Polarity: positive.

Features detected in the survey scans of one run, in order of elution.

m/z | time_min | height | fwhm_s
111.044 | 16.70 | 3.5e1 | 3
147.065 | 16.70 | 3.2e1 | 5
182.190 | 16.73 | 3.4e1 | 22
637.285 | 16.73 | 3.1e1 | 7
651.288 | 16.74 | 4.8e1 | 24
655.286 | 16.77 | 3.3e1 | 5
623.285 | 16.78 | 3.3e1 | 5
190.958 | 16.80 | 4.2e1 | 14
102.074 | 16.81 | 7.2e1 | 26
655.276 | 16.81 | 3.4e1 | 9
445.361 | 16.82 | 3.7e1 | 3
177.052 | 16.82 | 2.9e1 | 3
401.341 | 16.84 | 4.0e1 | 5
345.248 | 16.87 | 3.0e1 | 4
560.437 | 16.88 | 4.6e1 | 4
759.447 | 16.88 | 4.3e1 | 3
743.471 | 16.89 | 5.2e1 | 3
190.962 | 16.89 | 3.3e1 | 4
188.959 | 16.90 | 4.2e1 | 18
124.087 | 16.90 | 2.9e1 | 16
589.482 | 16.91 | 8.7e1 | 3
611.189 | 16.91 | 5.1e1 | 3
612.179 | 16.91 | 3.1e1 | 5
720.421 | 16.92 | 8.5e1 | 3
732.459 | 16.92 | 4.6e1 | 3
739.480 | 16.93 | 1.1e2 | 3
772.492 | 16.93 | 6.0e1 | 3
659.417 | 16.93 | 4.4e1 | 2
800.481 | 16.93 | 4.3e1 | 3
685.431 | 16.93 | 3.8e1 | 5
778.550 | 16.94 | 7.9e1 | 8
771.496 | 16.94 | 7.1e1 | 3
729.496 | 16.95 | 1.2e2 | 7
831.580 | 16.95 | 9.7e1 | 6
808.555 | 16.95 | 3.4e1 | 3
826.550 | 16.95 | 1.1e2 | 5
747.506 | 16.95 | 8.0e1 | 8
810.548 | 16.95 | 5.0e1 | 5
308.230 | 16.96 | 1.1e2 | 3
847.572 | 16.96 | 9.1e1 | 6
309.237 | 16.96 | 5.9e1 | 10
337.275 | 16.96 | 5.8e1 | 5
515.380 | 16.96 | 4.5e1 | 3
469.275 | 16.96 | 4.3e1 | 3
834.574 | 16.97 | 1.2e2 | 4
305.215 | 16.97 | 3.3e1 | 5
215.180 | 16.97 | 3.2e1 | 4
757.498 | 16.97 | 2.9e1 | 5
827.553 | 16.98 | 6.2e1 | 5
353.265 | 16.98 | 3.1e1 | 8
588.457 | 16.99 | 1.1e2 | 6
475.338 | 16.99 | 5.3e1 | 8
555.408 | 16.99 | 3.6e1 | 6
778.542 | 17.00 | 1.1e2 | 5
1084.851 | 17.00 | 9.1e1 | 4
926.581 | 17.00 | 5.9e1 | 6
836.556 | 17.00 | 4.8e1 | 3
595.443 | 17.00 | 3.8e1 | 5
321.317 | 17.01 | 4.4e1 | 4
786.469 | 17.01 | 1.2e2 | 5
810.537 | 17.01 | 8.3e1 | 8
605.367 | 17.01 | 4.7e1 | 9
686.436 | 17.01 | 3.3e1 | 4
645.407 | 17.02 | 4.7e1 | 5
808.541 | 17.02 | 3.2e1 | 4
754.470 | 17.02 | 3.0e1 | 3
744.447 | 17.02 | 2.9e1 | 4
698.451 | 17.03 | 1.2e2 | 4
952.602 | 17.03 | 1.1e2 | 5
703.419 | 17.03 | 5.1e1 | 4
800.485 | 17.03 | 3.7e1 | 4
692.416 | 17.03 | 3.2e1 | 4
732.447 | 17.03 | 3.0e1 | 4
479.338 | 17.03 | 3.0e1 | 3
806.535 | 17.03 | 3.0e1 | 4
658.421 | 17.04 | 1.0e2 | 3
720.423 | 17.04 | 7.2e1 | 4
953.598 | 17.04 | 6.2e1 | 6
610.183 | 17.04 | 5.6e1 | 5
639.288 | 17.04 | 4.6e1 | 5
772.497 | 17.04 | 4.5e1 | 5
190.961 | 17.04 | 4.2e1 | 5
612.187 | 17.05 | 3.3e1 | 4
102.092 | 17.06 | 3.3e1 | 12
609.299 | 17.06 | 8.1e1 | 18
611.188 | 17.06 | 4.1e1 | 4
651.278 | 17.06 | 3.4e1 | 10
146.981 | 17.09 | 3.4e1 | 19
520.295 | 17.10 | 5.2e1 | 4
188.958 | 17.10 | 4.3e1 | 9
977.547 | 17.11 | 3.7e1 | 9
569.425 | 17.12 | 8.3e1 | 13
957.625 | 17.12 | 6.8e1 | 16
149.024 | 17.13 | 4.0e1 | 18
391.285 | 17.14 | 1.2e2 | 10
102.074 | 17.14 | 8.5e1 | 23
529.387 | 17.14 | 6.9e1 | 5
910.504 | 17.14 | 3.0e1 | 5
391.280 | 17.15 | 1.2e2 | 5
595.473 | 17.15 | 1.2e2 | 11
975.548 | 17.15 | 1.1e2 | 8
853.416 | 17.15 | 8.6e1 | 5
1043.493 | 17.15 | 7.8e1 | 10
929.577 | 17.15 | 7.3e1 | 23
980.629 | 17.15 | 5.9e1 | 12
982.653 | 17.15 | 5.4e1 | 14
111.117 | 17.16 | 1.0e2 | 4
429.364 | 17.16 | 8.0e1 | 4
267.267 | 17.16 | 6.4e1 | 5
621.276 | 17.16 | 5.7e1 | 16
371.312 | 17.16 | 5.3e1 | 6
109.101 | 17.16 | 5.0e1 | 3
354.336 | 17.16 | 4.6e1 | 3
982.644 | 17.16 | 4.6e1 | 6
125.132 | 17.16 | 3.9e1 | 4
430.376 | 17.16 | 3.5e1 | 4
889.536 | 17.16 | 3.4e1 | 8
236.966 | 17.16 | 3.3e1 | 8
419.314 | 17.17 | 1.0e2 | 6
142.097 | 17.17 | 5.5e1 | 16
848.501 | 17.17 | 4.9e1 | 6
324.325 | 17.17 | 4.8e1 | 3
651.283 | 17.17 | 4.6e1 | 7
484.384 | 17.17 | 3.1e1 | 6
293.283 | 17.17 | 2.9e1 | 4
976.558 | 17.18 | 6.5e1 | 8
616.483 | 17.18 | 3.5e1 | 8
234.965 | 17.19 | 4.2e1 | 17
236.962 | 17.19 | 3.3e1 | 6
529.394 | 17.21 | 7.0e1 | 11
190.960 | 17.21 | 3.8e1 | 5
182.190 | 17.22 | 4.4e1 | 16
106.907 | 17.23 | 9.5e1 | 47
337.273 | 17.23 | 3.6e1 | 9
775.544 | 17.23 | 3.3e1 | 6
975.548 | 17.23 | 1.0e2 | 10
770.582 | 17.23 | 9.4e1 | 5
933.542 | 17.25 | 4.4e1 | 6
606.284 | 17.26 | 8.9e1 | 15
569.419 | 17.27 | 7.4e1 | 10
327.255 | 17.27 | 5.1e1 | 5
1043.484 | 17.27 | 4.9e1 | 3
236.965 | 17.28 | 4.4e1 | 11
893.501 | 17.28 | 3.1e1 | 17
606.289 | 17.30 | 7.1e1 | 5
930.575 | 17.30 | 3.4e1 | 13
853.452 | 17.31 | 3.2e1 | 7
1046.499 | 17.31 | 2.9e1 | 6
888.538 | 17.32 | 7.9e1 | 23
587.447 | 17.34 | 4.5e1 | 3
621.263 | 17.34 | 3.4e1 | 4
765.546 | 17.34 | 4.7e1 | 8
928.574 | 17.35 | 1.2e2 | 23
108.907 | 17.35 | 9.3e1 | 48
888.526 | 17.35 | 8.3e1 | 5
663.460 | 17.37 | 5.9e1 | 4
484.377 | 17.37 | 2.9e1 | 6
848.506 | 17.38 | 9.4e1 | 12
142.099 | 17.38 | 3.3e1 | 7
561.450 | 17.38 | 2.9e1 | 4
763.510 | 17.39 | 6.2e1 | 4
764.541 | 17.39 | 1.0e2 | 11
860.675 | 17.39 | 3.7e1 | 4
188.961 | 17.40 | 5.4e1 | 14
816.646 | 17.41 | 4.6e1 | 3
190.958 | 17.41 | 4.3e1 | 10
762.458 | 17.42 | 3.0e1 | 2
855.425 | 17.43 | 1.2e2 | 4
503.370 | 17.43 | 6.1e1 | 3
461.322 | 17.43 | 3.7e1 | 4
740.499 | 17.44 | 1.1e2 | 3
698.454 | 17.44 | 9.6e1 | 3
769.548 | 17.44 | 5.5e1 | 4
501.359 | 17.44 | 4.9e1 | 4
647.416 | 17.44 | 2.9e1 | 3
700.466 | 17.45 | 9.4e1 | 4
570.460 | 17.45 | 7.3e1 | 3
658.417 | 17.45 | 6.7e1 | 4
543.399 | 17.45 | 5.7e1 | 5
741.489 | 17.45 | 5.6e1 | 4
722.434 | 17.45 | 5.6e1 | 4
728.587 | 17.45 | 4.4e1 | 5
720.431 | 17.45 | 3.6e1 | 5
337.271 | 17.46 | 7.8e1 | 5
775.524 | 17.48 | 5.9e1 | 5
731.464 | 17.48 | 4.7e1 | 6
651.415 | 17.48 | 4.2e1 | 4
862.596 | 17.48 | 4.1e1 | 4
757.528 | 17.49 | 7.1e1 | 5
775.539 | 17.49 | 5.9e1 | 4
875.586 | 17.49 | 3.6e1 | 4
864.584 | 17.49 | 3.4e1 | 5
489.359 | 17.50 | 1.2e2 | 7
570.427 | 17.50 | 7.2e1 | 3
673.433 | 17.50 | 5.5e1 | 5
806.577 | 17.50 | 4.7e1 | 4
758.518 | 17.50 | 4.2e1 | 4
633.397 | 17.50 | 6.0e1 | 5
838.570 | 17.50 | 4.4e1 | 5
691.425 | 17.50 | 4.0e1 | 5
640.538 | 17.50 | 3.9e1 | 3
634.408 | 17.50 | 2.9e1 | 4
726.480 | 17.51 | 1.1e2 | 7
748.452 | 17.51 | 6.9e1 | 5
229.140 | 17.51 | 3.5e1 | 10
686.447 | 17.52 | 8.6e1 | 7
771.478 | 17.52 | 4.3e1 | 5
102.073 | 17.54 | 4.7e1 | 8
236.964 | 17.56 | 5.3e1 | 7
484.383 | 17.56 | 3.3e1 | 9
956.624 | 17.56 | 7.2e1 | 5
482.832 | 17.56 | 3.1e1 | 5
764.536 | 17.56 | 3.0e1 | 6
188.958 | 17.57 | 4.7e1 | 28
234.964 | 17.57 | 4.3e1 | 8
182.190 | 17.58 | 9.7e1 | 5
929.567 | 17.59 | 4.9e1 | 5
103.957 | 17.60 | 1.0e2 | 10
146.981 | 17.60 | 7.4e1 | 11
342.267 | 17.60 | 7.2e1 | 4
105.956 | 17.60 | 4.5e1 | 9
975.561 | 17.61 | 4.4e1 | 11
112.088 | 17.61 | 3.7e1 | 6
848.500 | 17.61 | 6.4e1 | 6
587.455 | 17.61 | 3.7e1 | 5
1045.489 | 17.61 | 2.9e1 | 7
976.548 | 17.62 | 3.7e1 | 6
585.452 | 17.62 | 3.2e1 | 12
928.569 | 17.63 | 8.7e1 | 13
608.293 | 17.63 | 7.3e1 | 4
849.498 | 17.63 | 3.2e1 | 11
606.283 | 17.64 | 9.4e1 | 14
102.090 | 17.65 | 8.9e1 | 10
889.530 | 17.65 | 3.5e1 | 15
342.263 | 17.67 | 4.7e1 | 6
529.390 | 17.67 | 4.3e1 | 10
608.301 | 17.67 | 7.4e1 | 5
335.260 | 17.70 | 5.7e1 | 6
430.381 | 17.71 | 6.3e1 | 3
956.624 | 17.72 | 6.1e1 | 10
190.960 | 17.72 | 3.5e1 | 7
888.536 | 17.72 | 6.8e1 | 15
342.260 | 17.72 | 4.1e1 | 4
849.507 | 17.72 | 3.5e1 | 5
822.457 | 17.73 | 3.3e1 | 8
234.964 | 17.75 | 3.2e1 | 5
787.393 | 17.77 | 3.6e1 | 3
747.355 | 17.77 | 3.3e1 | 4
304.893 | 17.81 | 1.3e2 | 3
395.735 | 17.81 | 1.3e2 | 2
595.471 | 17.81 | 1.0e2 | 3
111.521 | 17.81 | 1.0e2 | 6
1045.492 | 17.81 | 9.8e1 | 3
803.532 | 17.81 | 9.0e1 | 4
185.990 | 17.82 | 1.2e2 | 3
550.209 | 17.82 | 1.2e2 | 2
484.231 | 17.82 | 1.1e2 | 3
395.238 | 17.82 | 9.1e1 | 3
488.259 | 17.82 | 8.3e1 | 4
102.508 | 17.82 | 8.3e1 | 4
119.962 | 17.83 | 1.1e2 | 4
276.896 | 17.83 | 8.7e1 | 3
775.532 | 17.83 | 6.2e1 | 4
553.712 | 17.83 | 6.1e1 | 3
545.207 | 17.83 | 6.0e1 | 3
244.890 | 17.83 | 5.9e1 | 3
161.973 | 17.83 | 4.3e1 | 4
313.902 | 17.83 | 1.3e2 | 5
248.865 | 17.83 | 1.2e2 | 3
289.886 | 17.83 | 9.0e1 | 3
238.898 | 17.83 | 5.4e1 | 3
153.962 | 17.84 | 1.1e2 | 6
126.971 | 17.84 | 1.1e2 | 10
110.978 | 17.84 | 9.6e1 | 7
112.967 | 17.84 | 8.2e1 | 3
105.958 | 17.84 | 7.6e1 | 7
266.890 | 17.84 | 7.0e1 | 5
155.971 | 17.85 | 1.0e2 | 8
109.969 | 17.85 | 8.8e1 | 6
543.706 | 17.85 | 3.9e1 | 4
101.074 | 17.85 | 3.3e1 | 8
496.744 | 17.86 | 9.4e1 | 4
149.991 | 17.86 | 9.4e1 | 9
146.983 | 17.86 | 8.9e1 | 6
341.892 | 17.86 | 6.7e1 | 6
239.900 | 17.86 | 4.4e1 | 5
152.976 | 17.86 | 3.8e1 | 6
529.708 | 17.87 | 3.7e1 | 3
542.690 | 17.87 | 2.9e1 | 4
151.983 | 17.88 | 3.3e1 | 5
281.857 | 17.89 | 5.6e1 | 5
124.961 | 17.89 | 8.9e1 | 6
201.978 | 17.89 | 8.8e1 | 2
110.955 | 17.89 | 6.4e1 | 6
279.859 | 17.89 | 6.1e1 | 10
203.968 | 17.89 | 3.5e1 | 2
156.967 | 17.89 | 3.4e1 | 4
277.861 | 17.90 | 6.4e1 | 14
241.885 | 17.90 | 5.5e1 | 8
158.003 | 17.90 | 5.4e1 | 10
493.738 | 17.90 | 3.9e1 | 3
300.886 | 17.91 | 8.9e1 | 4
255.853 | 17.91 | 3.2e1 | 3
300.882 | 17.92 | 7.9e1 | 5
271.891 | 17.92 | 7.0e1 | 5
272.892 | 17.92 | 5.4e1 | 3
122.967 | 17.92 | 5.0e1 | 11
481.715 | 17.92 | 2.9e1 | 5
245.861 | 17.93 | 5.1e1 | 3
177.058 | 17.93 | 3.7e1 | 4
400.783 | 17.93 | 3.0e1 | 4
147.939 | 17.94 | 9.7e1 | 3
250.857 | 17.94 | 4.3e1 | 5
254.894 | 17.94 | 3.5e1 | 5
294.866 | 17.94 | 5.8e1 | 6
306.889 | 17.94 | 5.1e1 | 3
260.878 | 17.95 | 7.0e1 | 6
188.974 | 17.95 | 3.0e1 | 4
365.787 | 17.96 | 5.3e1 | 7
330.795 | 17.96 | 4.4e1 | 7
288.893 | 17.96 | 4.0e1 | 4
217.865 | 17.96 | 3.7e1 | 6
242.888 | 17.96 | 3.3e1 | 9
149.936 | 17.97 | 9.2e1 | 23
225.892 | 17.97 | 3.8e1 | 5
185.989 | 17.97 | 3.5e1 | 19
488.727 | 17.97 | 3.3e1 | 3
303.879 | 17.98 | 6.7e1 | 3
270.881 | 17.98 | 4.5e1 | 5
275.884 | 17.98 | 4.4e1 | 4
370.781 | 17.98 | 3.3e1 | 6
116.973 | 17.98 | 3.2e1 | 8
408.782 | 17.99 | 8.2e1 | 9
217.860 | 17.99 | 2.9e1 | 4
363.787 | 18.00 | 9.5e1 | 7
114.280 | 18.00 | 4.8e1 | 4
136.462 | 18.00 | 3.7e1 | 12
218.868 | 18.00 | 3.2e1 | 11
342.811 | 18.00 | 3.0e1 | 5
112.960 | 18.00 | 1.2e2 | 14
289.889 | 18.00 | 7.2e1 | 10
285.892 | 18.00 | 7.0e1 | 9
480.694 | 18.00 | 6.0e1 | 5
131.975 | 18.00 | 5.2e1 | 21
318.792 | 18.00 | 5.2e1 | 8
149.990 | 18.00 | 4.3e1 | 6
114.225 | 18.00 | 3.5e1 | 9
475.697 | 18.00 | 3.5e1 | 6
590.625 | 18.00 | 3.1e1 | 7
411.763 | 18.00 | 3.0e1 | 9
296.868 | 18.01 | 5.5e1 | 4
288.884 | 18.01 | 4.7e1 | 4
264.869 | 18.01 | 3.7e1 | 5
110.019 | 18.02 | 1.0e2 | 4
263.869 | 18.02 | 9.5e1 | 8
156.977 | 18.02 | 7.0e1 | 4
299.880 | 18.02 | 6.4e1 | 11
365.793 | 18.02 | 3.8e1 | 5
711.535 | 18.02 | 3.4e1 | 5
439.764 | 18.02 | 2.9e1 | 6
138.980 | 18.03 | 1.2e2 | 14
244.869 | 18.03 | 8.5e1 | 13
481.705 | 18.03 | 4.9e1 | 6
490.742 | 18.03 | 3.5e1 | 5
304.889 | 18.04 | 9.0e1 | 12
297.876 | 18.05 | 7.3e1 | 11
407.766 | 18.05 | 5.1e1 | 6
637.593 | 18.05 | 3.7e1 | 4
502.682 | 18.05 | 3.7e1 | 3
515.681 | 18.05 | 3.3e1 | 5
600.628 | 18.05 | 3.2e1 | 7
514.678 | 18.05 | 3.0e1 | 3
709.554 | 18.05 | 2.9e1 | 7
302.868 | 18.05 | 9.7e1 | 4
294.872 | 18.05 | 6.4e1 | 6
301.857 | 18.05 | 6.2e1 | 15
439.754 | 18.05 | 4.7e1 | 10
549.651 | 18.05 | 3.8e1 | 6
177.055 | 18.05 | 3.7e1 | 7
505.669 | 18.05 | 3.5e1 | 9
594.604 | 18.05 | 3.4e1 | 5
553.648 | 18.05 | 3.0e1 | 4
499.687 | 18.05 | 2.9e1 | 4
384.833 | 18.06 | 5.5e1 | 7
285.900 | 18.06 | 5.3e1 | 3
707.547 | 18.06 | 3.7e1 | 9
520.671 | 18.06 | 3.4e1 | 3
377.831 | 18.06 | 3.3e1 | 4
710.535 | 18.06 | 3.2e1 | 6
646.586 | 18.06 | 3.2e1 | 9
298.865 | 18.07 | 1.2e2 | 4
255.855 | 18.07 | 8.9e1 | 17
263.865 | 18.07 | 8.5e1 | 10
156.973 | 18.07 | 7.0e1 | 8
443.763 | 18.07 | 5.3e1 | 11
663.575 | 18.07 | 4.5e1 | 4
306.894 | 18.07 | 4.5e1 | 7
172.957 | 18.07 | 4.1e1 | 8
550.652 | 18.07 | 3.9e1 | 3
254.864 | 18.07 | 3.4e1 | 3
